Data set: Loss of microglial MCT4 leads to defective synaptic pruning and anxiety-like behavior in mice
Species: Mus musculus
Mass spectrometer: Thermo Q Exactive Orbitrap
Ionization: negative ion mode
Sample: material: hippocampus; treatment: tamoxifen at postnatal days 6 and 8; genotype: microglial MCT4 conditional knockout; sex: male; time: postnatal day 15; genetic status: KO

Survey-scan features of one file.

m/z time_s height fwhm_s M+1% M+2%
239.076 39 4.4e6 2 8 -
104.034 39 3.9e6 2 3 3
499.051 39 3.1e6 1 12 15
125.005 39 1.5e6 2 - -
74.023 39 1.5e6 2 2 -
624.065 39 1.4e6 1 - -
749.080 39 1.3e6 1 - -
225.061 39 1.0e6 2 7 -
270.076 39 7.6e5 2 8 -
125.003 39 6.0e5 2 - -
304.070 39 5.8e5 2 8 4
161.044 39 3.8e5 2 - -
374.036 39 3.8e5 1 - -
626.061 39 3.2e5 1 - -
131.045 39 3.2e5 3 - -
472.012 39 2.7e5 1 - -
117.054 39 2.4e5 2 - -
106.979 39 2.1e5 2 - -
87.043 39 1.6e5 2 - -
597.027 39 1.4e5 1 - -
411.983 39 1.3e5 1 - -
81.951 39 1.0e5 2 - -
145.060 39 2.7e7 2 5 1
102.054 39 3.8e6 2 4 -
79.956 39 2.1e6 2 - -
118.049 39 1.9e6 2 - -
127.050 39 1.9e6 3 5 -
146.058 39 1.9e5 2 - -
325.125 39 1.8e5 2 23 -
223.932 39 1.0e5 2 - -
218.102 39 1.7e6 1 - -
630.120 39 3.4e5 1 - -
131.081 39 1.7e5 2 - -
755.134 39 1.5e5 1 - -
174.087 39 1.4e5 2 - -
505.105 40 4.9e5 1 - -
636.175 40 4.5e5 1 18 12
364.091 40 3.2e5 2 10 -
181.071 40 2.8e5 2 - -
181.049 40 2.1e5 1 - -
